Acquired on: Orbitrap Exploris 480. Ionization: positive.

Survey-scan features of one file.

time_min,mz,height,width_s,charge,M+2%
2.78,1106.604,2.8e5,9,-,-
2.78,1116.346,2.8e5,9,-,-
2.78,1129.316,2.3e5,9,-,-
2.78,1143.970,1.3e5,9,-,-
2.78,1131.771,1.3e5,9,-,-
2.78,1146.985,1.0e5,8,-,-
2.78,1121.902,9.7e4,7,-,-
2.78,1119.881,8.5e4,9,-,-
2.79,1102.606,2.1e5,9,-,-
2.79,1117.948,1.4e5,9,1,72
2.79,1124.612,1.4e5,5,-,-
2.79,1126.406,1.2e5,9,1,-
2.79,1140.587,1.0e5,5,-,-
2.79,1110.899,9.0e4,7,-,-
2.80,1102.917,1.3e5,4,-,-
2.80,1132.965,1.1e5,4,-,-
2.80,1109.909,8.9e4,6,-,-
2.82,1100.374,2.7e5,9,-,-
2.82,1138.568,2.3e5,9,1,-
2.82,1119.712,1.4e5,9,1,-
2.82,1136.319,9.2e4,9,-,-
2.82,1108.304,8.2e4,4,-,-
2.83,1135.642,5.0e5,9,-,-
2.83,1105.752,3.1e5,9,-,-
2.83,1132.315,2.5e5,9,1,-
2.83,1109.539,2.1e5,9,1,-
2.83,1143.801,1.6e5,9,-,-
2.83,1118.732,1.5e5,9,-,-
2.83,1104.291,1.4e5,6,-,-
2.83,1128.984,1.2e5,8,-,-
2.83,1115.343,1.1e5,9,-,-
2.83,1127.815,1.1e5,4,-,-
2.83,1111.326,9.5e4,4,-,-
2.83,1116.700,8.3e4,9,-,-
2.83,1142.367,8.3e4,9,1,95
2.84,1107.608,1.3e5,9,-,-
2.84,1103.295,1.2e5,4,-,-
2.84,1116.928,1.1e5,9,-,-
2.84,1136.924,8.0e4,9,-,-
2.85,1128.583,1.3e6,9,-,-
2.85,1105.599,6.5e5,9,-,-
2.85,1125.758,1.6e5,9,-,-
2.85,1105.938,1.2e5,9,-,-
2.85,1140.932,8.2e4,9,-,-
2.89,1153.236,1.1e5,9,-,-
2.90,1192.962,1.1e5,3,-,-
2.90,1163.749,1.1e5,6,-,-
2.90,1173.306,9.2e4,9,-,-
2.90,1177.301,9.1e4,4,-,-
2.91,1158.621,1.3e5,11,-,-
2.91,1188.874,1.1e5,7,-,-
2.91,1150.630,1.1e5,6,-,-
2.91,1164.324,1.1e5,4,-,-
2.91,1168.598,8.4e4,5,-,-
2.91,1164.019,8.1e4,7,-,-
2.91,1161.559,8.1e4,8,-,-
2.92,1150.927,1.2e5,7,1,-
2.92,1159.859,9.9e4,6,-,-
2.92,1187.779,9.4e4,9,-,-
2.92,1156.204,9.4e4,6,-,-
2.94,1174.944,1.4e5,9,-,-
2.95,1190.352,1.0e5,5,-,-
2.95,1189.369,8.5e4,8,-,-
2.96,1156.530,7.9e4,9,-,-
2.97,1180.959,1.2e5,7,-,-
2.97,1175.952,1.0e5,10,-,-
2.98,1191.961,1.1e5,4,1,-
2.98,1170.083,9.2e4,9,-,-
2.98,1171.920,8.9e4,2,-,-
2.98,1162.937,8.6e4,6,-,-
2.98,1196.620,8.5e4,4,-,-
2.99,1189.872,8.0e4,4,-,-
3.01,1188.254,9.2e4,5,-,-
